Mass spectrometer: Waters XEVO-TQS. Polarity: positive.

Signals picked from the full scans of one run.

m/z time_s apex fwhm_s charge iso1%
628.573 450 6.0e7 22 - -
628.765 450 5.0e7 12 - -
673.059 450 4.5e7 10 - -
628.893 450 4.4e7 12 - -
146.271 450 3.7e7 31 - -
583.768 452 8.6e7 16 - -
583.704 452 7.9e7 14 - -
628.509 452 7.2e7 16 - -
628.829 452 5.2e7 8 - -
627.613 452 4.6e7 20 - -
584.984 452 4.5e7 8 - -
629.021 452 4.1e7 10 - -
145.695 452 3.8e7 45 - -
584.472 454 8.3e7 14 - -
584.536 454 6.7e7 12 - -
584.600 454 6.6e7 12 - -
583.640 454 6.3e7 14 - -
584.664 454 5.7e7 12 - -
584.728 454 5.3e7 10 - -
584.792 454 5.0e7 10 - -
584.856 454 4.7e7 8 - -
584.920 454 4.2e7 8 - -
496.140 456 8.0e7 12 - -
540.434 456 7.9e7 14 - -
540.498 456 7.3e7 12 - -
539.666 456 7.1e7 10 - -
540.562 456 6.4e7 10 - -
540.626 456 5.8e7 8 - -
774.192 456 5.1e7 8 - -
774.128 456 5.0e7 8 - -
540.690 456 4.7e7 8 - -
145.759 456 3.9e7 35 - -
145.631 456 3.9e7 37 - -
496.012 458 8.6e7 12 - -
496.076 458 8.4e7 14 - -
496.268 458 8.4e7 10 - -
496.332 458 8.3e7 10 - -
495.948 458 7.9e7 12 - -
496.204 458 7.7e7 12 - -
495.884 458 7.5e7 12 - -
495.820 458 6.8e7 10 - -
496.396 458 6.6e7 10 - -
730.027 458 6.4e7 8 - -
730.219 458 6.4e7 8 - -
495.756 458 6.4e7 8 - -
730.155 458 6.3e7 8 - -
730.283 458 6.2e7 8 - -
730.091 458 6.2e7 8 - -
496.460 458 6.0e7 10 - -
729.962 458 6.0e7 8 - -
730.347 458 5.7e7 8 - -
730.411 458 5.6e7 8 - -
729.899 458 5.5e7 8 - -
686.181 460 8.3e7 10 - -
686.053 460 8.2e7 10 - -
686.245 460 8.1e7 10 - -
686.117 460 7.9e7 10 - -
144.287 460 7.9e7 82 - -
686.309 460 7.2e7 10 - -
686.373 460 7.0e7 10 - -
685.989 460 7.0e7 10 - -
685.861 460 6.6e7 10 - -
685.925 460 6.5e7 10 - -
686.437 460 6.4e7 10 - -
685.797 460 5.7e7 10 - -
686.501 460 5.7e7 10 - -
641.951 462 8.6e7 12 - -
642.271 462 8.5e7 12 - -
642.015 462 8.5e7 10 - -
642.143 462 8.5e7 12 - -
642.079 462 8.4e7 12 - -
641.887 462 8.2e7 10 - -
642.399 462 7.7e7 8 - -
642.335 462 7.3e7 10 - -
641.823 462 7.3e7 8 - -
642.463 462 7.2e7 8 - -
641.759 462 7.2e7 8 - -
642.527 462 6.3e7 8 - -
642.655 462 5.1e7 8 - -
642.591 462 5.0e7 8 - -
641.695 462 4.9e7 8 - -
598.233 464 8.6e7 12 - -
597.977 464 8.5e7 12 - -
598.041 464 8.4e7 12 - -
598.361 464 8.4e7 12 - -
598.425 464 8.0e7 10 - -
597.849 464 7.4e7 12 - -
597.785 464 6.8e7 10 - -
598.490 464 6.6e7 8 - -
597.721 464 6.2e7 12 - -
598.617 464 5.9e7 8 - -
598.554 464 5.9e7 8 - -
598.682 464 5.4e7 8 - -
597.657 464 4.8e7 8 - -
598.746 464 4.6e7 8 - -
831.864 464 3.8e7 33 - -
832.376 464 3.6e7 14 - -
831.800 464 3.6e7 31 - -
554.068 466 7.6e7 10 - -
553.940 466 7.2e7 12 - -
554.132 466 7.1e7 12 - -
554.196 466 7.1e7 12 - -
554.260 466 7.0e7 12 - -
554.324 466 7.0e7 12 - -
554.004 466 6.9e7 10 - -
554.516 466 5.3e7 8 - -
553.748 466 5.2e7 8 - -
554.452 466 5.0e7 10 - -
553.684 466 4.7e7 8 - -
787.762 466 4.0e7 33 - -
554.580 466 4.0e7 8 - -
145.503 466 3.1e7 10 - -
553.876 468 6.6e7 10 - -
554.388 468 6.5e7 12 - -
553.812 468 5.7e7 10 - -
744.364 468 5.1e7 29 - -
743.724 468 4.2e7 31 - -
744.492 468 4.1e7 8 - -
744.620 468 4.1e7 10 - -
788.466 468 4.1e7 12 - -
554.644 468 3.8e7 8 - -
744.684 468 3.8e7 10 - -
788.594 468 3.2e7 8 - -
788.786 468 2.9e7 8 - -
787.698 468 2.9e7 16 - -
509.966 470 5.5e7 10 - -
510.094 470 5.5e7 10 - -
744.300 470 5.4e7 33 - -
510.030 470 5.3e7 8 - -
509.902 470 5.2e7 10 - -
510.286 470 5.1e7 8 - -
510.222 470 5.0e7 10 - -
509.838 470 4.8e7 10 - -
510.158 470 4.8e7 10 - -
510.350 470 4.8e7 10 - -
744.428 470 4.7e7 16 - -
510.414 470 4.6e7 8 - -
744.556 470 4.3e7 8 - -
509.774 470 4.1e7 8 - -
700.775 470 3.5e7 10 - -
510.478 470 3.4e7 8 - -
701.159 470 3.3e7 8 - -
701.031 470 3.2e7 8 - -
700.391 472 5.7e7 33 - -
699.687 472 4.9e7 31 - -
700.455 472 4.8e7 29 - -
700.519 472 4.6e7 24 - -
700.647 472 4.5e7 12 - -
700.583 472 4.2e7 10 - -
700.711 472 3.8e7 8 - -
699.623 472 3.7e7 29 - -
700.839 472 3.6e7 8 - -
612.443 476 5.2e7 22 - -
612.379 476 4.5e7 24 - -
612.507 476 4.1e7 8 - -
568.150 480 4.2e7 12 - -
568.022 480 4.2e7 12 - -
568.214 480 4.0e7 18 - -
568.278 480 3.9e7 10 - -
567.894 480 3.7e7 14 - -
567.830 480 3.6e7 10 - -
567.958 480 3.6e7 12 - -
568.406 480 3.4e7 8 - -
567.766 480 3.2e7 8 - -
568.086 482 4.2e7 10 - -
414.338 482 3.8e7 16 - -
568.342 482 3.6e7 10 - -
416.706 482 3.2e7 16 - -
715.561 482 3.1e7 10 - -
251.309 484 8.3e7 22 - -
252.269 484 5.6e7 31 - -
253.485 486 8.0e7 35 - -
253.421 486 6.9e7 27 - -
254.125 486 6.9e7 27 - -
254.189 486 5.8e7 20 - -
253.293 486 4.3e7 16 - -
251.245 486 3.2e7 8 - -
253.357 488 6.1e7 33 - -
278.512 488 4.5e7 31 - -
278.448 488 4.0e7 29 - -
803.572 488 3.7e7 24 - -
252.333 488 3.6e7 14 - -
254.253 488 3.3e7 8 - -
583.704 488 3.1e7 24 - -
761.327 488 3.1e7 16 - -
279.024 490 5.6e7 59 - -
278.640 490 5.3e7 51 - -
278.832 490 5.3e7 67 - -
278.768 490 5.2e7 65 - -
278.704 490 5.2e7 39 - -
279.216 490 4.1e7 49 - -
717.225 490 3.0e7 12 - -
278.896 492 5.5e7 57 - -
278.960 492 5.2e7 59 - -
279.152 492 4.5e7 57 - -
805.108 492 4.3e7 55 - -
847.610 492 4.2e7 53 - -
672.739 492 3.3e7 16 - -
849.402 492 3.2e7 18 - -
279.088 495 5.2e7 59 - -
278.576 495 5.2e7 39 - -
671.587 495 3.6e7 20 - -
849.338 495 3.6e7 20 - -
849.210 495 3.6e7 35 - -
658.657 495 3.6e7 22 - -
99.801 495 3.2e7 12 - -
658.017 495 3.2e7 24 - -
717.161 495 3.0e7 24 - -
609.819 497 5.2e7 8 - -
760.687 497 4.6e7 57 - -
609.883 497 4.4e7 10 - -
363.323 497 4.3e7 47 - -
849.274 497 3.6e7 33 - -
363.259 501 5.5e7 63 - -
499.341 501 4.4e7 53 - -
761.199 501 3.6e7 33 - -
499.149 505 4.6e7 57 - -
761.071 505 4.1e7 53 - -
655.649 507 8.7e7 92 - -
657.313 507 8.3e7 86 - -
657.377 507 7.9e7 88 - -
657.505 507 6.9e7 53 - -
657.441 507 6.9e7 55 - -
657.569 507 6.5e7 55 - -
657.633 507 6.3e7 55 - -
657.697 507 5.5e7 53 - -
657.825 507 5.0e7 53 - -
658.401 507 4.8e7 51 - -
657.761 507 4.6e7 53 - -
658.209 507 4.5e7 51 - -
657.889 507 4.5e7 51 - -
658.465 507 4.4e7 51 - -
657.953 507 4.3e7 16 - -
760.814 507 4.3e7 57 - -
658.273 507 4.3e7 51 - -
820.406 507 3.9e7 16 - -
251.565 509 5.1e7 14 - -
499.085 509 4.6e7 57 - -
658.145 509 3.8e7 51 - -
716.841 511 3.9e7 59 - -
805.236 511 3.4e7 12 - -
521.296 513 5.4e7 65 - -
521.039 513 5.0e7 90 - -
760.943 513 4.1e7 57 - -
520.847 513 3.8e7 20 - -
655.201 515 6.9e7 86 - -
655.457 515 5.3e7 57 - -
520.975 515 4.5e7 53 - -
658.337 515 4.4e7 57 - -
716.905 515 4.3e7 55 - -
658.081 515 4.1e7 16 - -
499.469 515 3.8e7 22 - -
628.509 515 3.6e7 10 - -
537.170 517 7.3e7 8 - -
537.362 517 6.9e7 8 - -
655.585 517 6.9e7 92 - -
537.234 517 6.6e7 8 - -
537.042 517 6.5e7 8 - -
537.298 517 6.4e7 8 - -
537.554 517 5.8e7 8 - -
537.426 517 5.7e7 8 - -
543.250 517 4.5e7 55 - -
543.506 517 4.1e7 27 - -
278.576 517 4.0e7 12 - -
654.177 519 6.8e7 94 - -
655.265 519 6.0e7 92 - -
655.329 519 5.6e7 90 - -
521.104 519 5.4e7 59 - -
655.393 519 5.0e7 57 - -
804.852 519 4.8e7 65 - -
804.788 519 4.7e7 65 - -
521.423 519 4.6e7 39 - -
521.488 519 4.4e7 39 - -
521.552 519 4.4e7 37 - -
116.251 519 4.4e7 10 - -
848.762 519 4.4e7 59 - -
805.044 519 4.3e7 57 - -
543.314 519 4.3e7 51 - -
848.698 519 4.3e7 53 - -
278.704 519 4.2e7 12 - -
761.135 519 3.9e7 57 - -
520.912 519 3.6e7 24 - -
655.073 521 8.7e7 88 - -
655.137 521 7.8e7 86 - -
655.521 521 5.5e7 94 - -
804.660 521 4.7e7 65 - -
543.186 521 4.7e7 41 - -
543.378 521 4.5e7 47 - -
654.113 521 4.2e7 16 - -
68.629 521 4.0e7 8 - -
849.082 521 4.0e7 53 - -
804.980 523 4.3e7 65 - -
658.657 525 8.7e7 33 - -
551.059 527 5.7e7 86 - -
551.379 527 5.5e7 35 - -
573.526 527 5.3e7 53 - -
573.078 527 4.9e7 94 - -
551.315 527 4.8e7 69 - -
848.634 533 4.7e7 88 - -
116.059 535 6.8e7 43 - -
115.867 535 6.6e7 43 - -
115.995 535 6.5e7 43 - -
116.123 535 6.5e7 43 - -
115.803 535 6.3e7 41 - -
116.187 535 6.0e7 43 - -
115.739 535 5.7e7 43 - -
115.675 535 5.6e7 41 - -
848.698 535 4.8e7 24 - -
760.943 535 4.6e7 24 - -
804.724 535 4.5e7 100 - -
759.598 535 4.5e7 24 - -
657.441 535 4.3e7 24 - -
761.135 535 4.3e7 24 - -
115.931 537 6.4e7 43 - -
760.751 537 5.0e7 24 - -
521.360 537 4.9e7 27 - -
760.814 537 4.9e7 24 - -
760.687 537 4.9e7 24 - -
760.558 537 4.7e7 24 - -
848.762 537 4.5e7 24 - -
99.993 537 4.5e7 27 - -
849.018 537 4.4e7 24 - -
628.445 537 4.4e7 20 - -
776.176 537 4.4e7 22 - -
776.112 537 4.3e7 24 - -
849.082 537 4.2e7 22 - -
584.216 537 4.1e7 24 - -
583.896 537 3.8e7 20 - -
715.625 539 5.0e7 24 - -
99.865 539 5.0e7 24 - -
99.929 539 4.6e7 24 - -
776.241 539 4.5e7 20 - -
743.788 539 4.3e7 20 - -
99.801 539 4.2e7 22 - -
805.108 539 4.2e7 24 - -
99.737 539 4.2e7 22 - -
820.406 539 4.0e7 18 - -
611.995 539 4.0e7 18 - -
68.821 541 6.5e7 43 - -
521.231 541 5.8e7 100 - -
848.506 541 5.3e7 98 - -
804.596 541 5.2e7 98 - -
672.483 541 5.0e7 24 - -
804.852 541 4.8e7 24 - -
805.172 541 4.7e7 24 - -
804.980 541 4.7e7 24 - -
805.044 541 4.4e7 24 - -
700.263 541 4.4e7 27 - -
775.920 541 4.4e7 18 - -
716.777 541 4.4e7 22 - -
743.852 541 4.4e7 27 - -
744.236 541 4.3e7 22 - -
584.024 541 4.3e7 22 - -
788.274 541 4.3e7 27 - -
831.928 541 4.1e7 18 - -
805.236 541 4.0e7 22 - -
279.216 541 3.9e7 10 - -
744.300 541 3.9e7 24 - -
520.847 541 3.9e7 18 - -
744.364 541 3.9e7 20 - -
732.011 541 3.8e7 18 - -
820.470 541 3.6e7 14 - -
776.305 541 3.6e7 14 - -
584.280 541 3.6e7 18 - -
776.368 541 3.5e7 10 - -
551.507 541 3.4e7 18 - -
803.636 543 5.5e7 98 - -
848.954 543 5.0e7 24 - -
848.570 543 4.9e7 94 - -
788.018 543 4.9e7 27 - -
744.044 543 4.8e7 27 - -
819.894 543 4.7e7 24 - -
543.186 543 4.7e7 22 - -
716.649 543 4.7e7 22 - -
776.049 543 4.7e7 18 - -
743.916 543 4.6e7 24 - -
788.210 543 4.5e7 27 - -
543.314 543 4.5e7 22 - -
521.423 543 4.4e7 22 - -
819.766 543 4.4e7 22 - -
716.713 543 4.4e7 24 - -
499.213 543 4.3e7 20 - -
832.056 543 4.2e7 24 - -
716.841 543 4.1e7 24 - -
672.611 543 4.0e7 20 - -
775.728 543 4.0e7 18 - -
499.021 543 4.0e7 22 - -
849.210 543 3.9e7 22 - -
832.312 543 3.9e7 20 - -
583.832 543 3.8e7 20 - -
583.768 543 3.8e7 20 - -
627.613 543 3.8e7 20 - -
672.739 543 3.8e7 14 - -
499.469 543 3.6e7 18 - -
715.561 543 3.3e7 16 - -
491.212 543 3.1e7 16 - -
565.397 545 8.7e7 12 - -
565.077 545 8.7e7 14 - -
565.461 545 8.4e7 12 - -
565.525 545 7.7e7 14 - -
